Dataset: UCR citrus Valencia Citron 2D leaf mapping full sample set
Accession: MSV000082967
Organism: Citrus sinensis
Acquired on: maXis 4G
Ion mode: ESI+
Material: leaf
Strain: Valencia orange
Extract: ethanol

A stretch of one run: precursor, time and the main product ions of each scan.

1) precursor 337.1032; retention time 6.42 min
Product m/z;INTENSITY [%]
128.948;4
130.998;5
141.964;3
169.101;5
177.009;5
179.107;4
182.140;5
192.933;4
209.007;5
258.853;4
259.987;5
282.877;4
301.090;6
309.909;5
315.881;6
332.905;4
335.220;5
337.106;100

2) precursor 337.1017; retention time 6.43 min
Product m/z;INTENSITY [%]
81.071;12
118.934;9
128.989;12
135.099;11
136.007;12
204.911;12
243.024;10
256.972;9
257.944;11
285.977;13
288.120;12
295.897;10
297.143;14
300.072;10
306.241;12
308.897;13
325.072;9
337.104;100

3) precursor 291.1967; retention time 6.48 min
Product m/z;INTENSITY [%]
95.047;9
131.089;10
143.084;16
145.093;17
152.023;11
155.057;10
180.076;10
182.163;9
195.031;10
202.905;10
218.964;10
220.072;9
227.134;12
227.936;18
249.275;12
272.904;10
278.005;9
291.198;100

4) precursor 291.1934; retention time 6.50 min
Product m/z;INTENSITY [%]
80.006;60
105.036;52
138.050;44
142.016;44
159.050;58
176.976;56
194.035;48
196.032;81
205.054;52
207.917;46
227.875;42
233.027;52
233.067;52
258.860;54
267.099;62
273.195;62
275.190;100
275.215;87

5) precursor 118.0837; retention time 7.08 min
Product m/z;INTENSITY [%]
76.930;11
94.938;5
118.086;100

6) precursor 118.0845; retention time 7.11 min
Product m/z;INTENSITY [%]
90.949;11
96.464;11
98.016;5
118.086;100

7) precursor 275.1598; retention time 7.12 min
Product m/z;INTENSITY [%]
136.932;10
156.939;9
175.148;10
178.969;7
187.014;9
199.055;7
200.045;12
201.020;7
206.982;7
212.961;10
215.969;12
230.247;9
236.960;7
251.954;14
252.944;8
259.080;9
271.997;8
275.156;100

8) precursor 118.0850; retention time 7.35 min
Product m/z;INTENSITY [%]
94.943;5
118.084;100

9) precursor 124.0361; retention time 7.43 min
Product m/z;INTENSITY [%]
113.958;13
124.036;100

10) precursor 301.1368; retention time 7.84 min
Product m/z;INTENSITY [%]
161.030;15
186.018;10
192.975;14
211.841;10
214.917;11
217.056;9
225.052;9
236.052;9
248.112;13
264.904;13
270.995;10
279.133;10
283.186;12
288.022;10
293.210;13
297.867;9
298.062;13
301.137;100

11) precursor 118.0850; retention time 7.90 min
Product m/z;INTENSITY [%]
76.931;8
118.084;100

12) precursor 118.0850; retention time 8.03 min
Product m/z;INTENSITY [%]
100.887;10
113.967;10
118.086;100

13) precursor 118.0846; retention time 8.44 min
Product m/z;INTENSITY [%]
76.929;21
97.014;9
108.911;9
118.086;100

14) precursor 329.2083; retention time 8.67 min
Product m/z;INTENSITY [%]
99.064;7
116.996;10
139.110;9
142.028;10
170.031;9
183.040;15
189.016;8
200.983;6
223.821;16
226.051;6
239.124;6
244.968;8
245.913;10
286.972;7
287.948;7
291.118;7
305.107;8
329.206;100

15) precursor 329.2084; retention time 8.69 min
Product m/z;INTENSITY [%]
117.071;15
142.021;11
149.061;13
155.975;14
164.075;12
167.107;10
172.044;12
211.102;12
214.032;10
240.293;10
243.020;20
255.883;14
270.017;15
279.905;10
305.251;17
307.224;15
326.893;11
329.213;100

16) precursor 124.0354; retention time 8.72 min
Product m/z;INTENSITY [%]
115.960;100

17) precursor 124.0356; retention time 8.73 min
Product m/z;INTENSITY [%]
79.053;65
107.059;96
124.034;100

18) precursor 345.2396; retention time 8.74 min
Product m/z;INTENSITY [%]
173.066;8
192.153;6
199.143;7
215.991;6
218.868;11
259.152;9
275.160;6
276.169;6
293.931;7
299.894;6
300.677;13
302.863;5
306.248;11
307.234;8
323.257;6
342.906;9
343.169;4
345.242;100

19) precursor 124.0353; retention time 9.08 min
Product m/z;INTENSITY [%]
95.048;27
101.039;38
104.073;26
114.958;35
124.035;100

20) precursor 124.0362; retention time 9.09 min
Product m/z;INTENSITY [%]
99.955;14
121.966;10
124.036;100

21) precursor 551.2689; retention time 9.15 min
Product m/z;INTENSITY [%]
392.204;2
405.193;2
407.216;2
433.245;3
435.211;5
437.221;2
460.229;2
461.223;2
462.245;4
463.228;5
466.693;3
478.791;2
487.276;2
493.263;2
506.682;3
522.094;2
533.249;4
551.266;100

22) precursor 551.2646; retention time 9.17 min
Product m/z;INTENSITY [%]
123.038;2
233.051;2
391.189;3
392.195;3
407.231;3
433.230;2
435.217;5
460.227;4
461.193;3
498.473;3
511.178;3
533.257;11
534.251;4
537.505;3
540.510;3
548.969;3
549.255;10
551.267;100

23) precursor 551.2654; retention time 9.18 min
Product m/z;INTENSITY [%]
133.927;5
230.134;5
238.917;5
337.157;5
343.234;6
391.187;6
393.206;5
407.215;7
408.148;5
421.240;6
433.243;5
435.229;8
449.226;5
462.238;6
529.499;5
533.261;7
549.251;9
551.265;100

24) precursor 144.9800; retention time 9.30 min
Product m/z;INTENSITY [%]
104.046;7
121.964;100
123.960;15
131.959;15
144.979;20

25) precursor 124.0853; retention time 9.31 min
Product m/z;INTENSITY [%]
82.918;4
91.016;8
124.085;100

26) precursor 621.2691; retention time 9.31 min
Product m/z;INTENSITY [%]
246.109;8
276.819;6
391.105;7
403.161;6
419.300;7
433.207;8
445.197;7
460.176;6
461.194;10
476.216;10
488.223;7
519.232;8
521.249;6
529.227;8
563.326;8
593.294;9
595.087;8
621.270;100

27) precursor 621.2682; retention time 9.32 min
Product m/z;INTENSITY [%]
405.205;4
415.992;4
419.216;4
431.191;4
433.202;6
446.206;9
461.190;7
473.199;5
474.193;6
519.234;5
521.258;6
547.229;6
549.233;5
549.274;3
593.279;5
594.294;4
617.259;4
621.271;100

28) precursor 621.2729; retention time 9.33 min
Product m/z;INTENSITY [%]
420.186;3
422.254;3
431.181;3
432.173;2
446.186;3
460.192;4
474.094;2
474.164;3
475.204;3
519.241;3
521.241;6
533.203;3
547.233;4
548.224;3
549.233;6
557.636;3
593.275;5
621.272;100

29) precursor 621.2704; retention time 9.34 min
Product m/z;INTENSITY [%]
157.016;6
168.034;4
337.120;5
402.160;5
447.218;7
456.234;8
461.189;8
463.209;5
464.256;5
475.198;7
519.245;7
546.017;5
547.239;21
548.224;7
549.263;5
593.283;8
619.252;11
621.272;100

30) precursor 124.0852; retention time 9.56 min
Product m/z;INTENSITY [%]
84.958;9
100.937;12
124.084;100

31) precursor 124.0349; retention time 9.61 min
Product m/z;INTENSITY [%]
79.052;19
84.053;14
124.035;100

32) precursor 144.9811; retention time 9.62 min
Product m/z;INTENSITY [%]
84.955;6
85.038;6
116.986;5
121.964;100
123.960;7
131.958;27
144.979;88

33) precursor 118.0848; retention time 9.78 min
Product m/z;INTENSITY [%]
102.947;6
118.085;100

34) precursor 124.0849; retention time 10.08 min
Product m/z;INTENSITY [%]
123.097;13
123.963;5
124.036;15
124.059;7
124.087;100

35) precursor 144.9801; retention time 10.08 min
Product m/z;INTENSITY [%]
85.040;6
121.965;100
131.963;10
133.984;4
144.977;26

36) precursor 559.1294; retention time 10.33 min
Product m/z;INTENSITY [%]
93.051;5
299.090;7
313.293;6
357.062;8
362.011;6
372.084;4
373.091;8
405.251;4
445.120;4
478.831;4
480.260;5
498.978;5
499.376;5
506.280;4
559.134;100

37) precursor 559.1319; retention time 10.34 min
Product m/z;INTENSITY [%]
223.061;3
269.002;3
339.288;2
348.938;2
371.103;2
373.097;3
376.108;2
393.731;4
443.822;2
447.150;4
475.258;2
494.681;2
521.009;2
533.247;2
535.248;3
541.745;3
544.709;2
559.131;100

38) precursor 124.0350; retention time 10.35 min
Product m/z;INTENSITY [%]
79.049;32
115.959;21
124.037;100

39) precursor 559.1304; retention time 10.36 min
Product m/z;INTENSITY [%]
127.111;5
154.010;4
168.037;5
223.104;6
225.065;6
264.093;5
345.001;4
347.180;5
355.065;4
371.095;4
373.102;7
427.996;6
472.192;4
472.924;6
495.719;4
534.231;5
547.942;6
559.130;100

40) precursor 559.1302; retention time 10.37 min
Product m/z;INTENSITY [%]
282.084;5
283.120;5
287.942;6
301.051;5
304.130;5
323.261;6
356.928;5
379.307;5
389.788;6
470.212;5
493.989;5
501.395;5
510.798;7
524.328;10
536.985;5
537.497;5
554.764;6
559.131;100

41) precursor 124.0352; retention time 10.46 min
Product m/z;INTENSITY [%]
122.958;6
123.049;8
124.038;19
124.084;100

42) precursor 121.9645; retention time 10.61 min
Product m/z;INTENSITY [%]
118.510;12
118.530;13
118.969;11
121.962;100

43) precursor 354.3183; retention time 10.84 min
Product m/z;INTENSITY [%]
93.030;10
107.089;10
148.938;10
177.028;13
241.027;10
253.100;9
268.995;10
275.241;9
291.849;11
295.291;11
303.820;9
318.717;12
321.166;10
331.298;100
331.357;11
333.309;18
351.145;13
352.118;14

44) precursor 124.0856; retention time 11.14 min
Product m/z;INTENSITY [%]
82.920;3
83.055;2
124.085;100

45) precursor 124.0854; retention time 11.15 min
Product m/z;INTENSITY [%]
102.951;5
124.085;100

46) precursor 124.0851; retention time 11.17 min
Product m/z;INTENSITY [%]
83.057;3
124.086;100

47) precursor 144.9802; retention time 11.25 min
Product m/z;INTENSITY [%]
85.040;2
104.007;1
121.964;100
123.920;1
123.963;5
124.004;1
131.961;18
133.960;4
144.980;24

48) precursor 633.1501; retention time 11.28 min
Product m/z;INTENSITY [%]
141.055;3
162.968;2
184.891;2
223.060;3
224.066;2
227.042;2
265.018;2
286.014;2
357.067;3
359.282;3
371.092;4
372.070;2
372.111;2
373.100;3
412.145;2
447.099;3
605.774;3
633.150;100

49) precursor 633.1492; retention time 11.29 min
Product m/z;INTENSITY [%]
123.937;3
207.032;2
224.072;2
225.048;2
299.085;2
315.911;3
336.032;2
357.057;2
373.090;4
374.117;2
377.117;2
381.823;2
431.084;2
448.108;2
470.018;3
492.704;3
507.894;2
633.150;100

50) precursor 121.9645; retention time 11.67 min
Product m/z;INTENSITY [%]
116.980;6
121.964;100

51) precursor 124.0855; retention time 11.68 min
Product m/z;INTENSITY [%]
107.059;2
111.004;2
115.975;2
121.961;2
124.086;100

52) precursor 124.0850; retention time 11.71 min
Product m/z;INTENSITY [%]
123.053;2
123.071;2
123.091;3
123.961;11
124.034;7
124.086;100

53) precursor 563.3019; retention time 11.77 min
Product m/z;INTENSITY [%]
405.197;6
418.213;5
419.215;6
420.223;6
421.223;5
433.193;7
433.244;8
435.203;5
435.259;13
436.257;10
447.211;16
462.250;7
497.324;5
533.490;5
535.275;6
535.310;6
536.273;8
563.302;100

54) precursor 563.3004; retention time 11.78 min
Product m/z;INTENSITY [%]
162.924;5
261.053;6
364.152;5
406.218;9
419.219;7
420.201;5
433.181;6
433.243;5
435.251;20
445.194;5
447.220;28
461.236;9
498.774;6
517.268;5
520.293;7
548.299;5
561.752;6
563.298;100

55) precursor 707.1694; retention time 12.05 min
Product m/z;INTENSITY [%]
149.046;3
151.040;4
152.043;3
172.998;3
191.003;4
204.916;3
240.078;4
249.092;3
285.051;3
299.093;3
317.882;3
375.093;3
376.108;3
417.947;3
446.125;3
517.830;3
539.104;3
707.170;100

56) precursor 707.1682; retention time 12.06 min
Product m/z;INTENSITY [%]
104.991;2
196.993;2
225.039;2
226.043;2
285.008;3
299.060;3
324.793;3
355.067;3
361.005;2
370.930;2
371.097;3
372.103;2
373.114;2
429.095;2
430.098;3
447.115;3
661.449;2
707.170;100

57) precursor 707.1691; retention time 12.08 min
Product m/z;INTENSITY [%]
149.047;2
169.159;2
198.983;2
211.008;3
225.054;2
239.123;2
287.007;2
288.004;3
299.082;2
301.063;2
372.100;3
429.065;2
593.426;2
653.240;2
697.203;2
702.150;2
705.481;3
707.168;100

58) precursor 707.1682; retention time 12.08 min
Product m/z;INTENSITY [%]
195.146;4
224.061;5
225.058;6
247.004;3
270.913;3
290.820;3
295.893;4
298.075;3
370.984;4
371.107;4
372.114;4
427.426;4
448.112;4
496.794;4
582.429;4
662.449;4
670.440;4
707.164;100

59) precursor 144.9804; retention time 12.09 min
Product m/z;INTENSITY [%]
103.952;1
121.964;100
122.966;2
123.961;3
131.959;23
132.965;1
133.955;3
135.971;1
144.981;41

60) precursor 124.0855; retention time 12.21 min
Product m/z;INTENSITY [%]
80.051;1
85.902;1
115.961;1
124.085;100
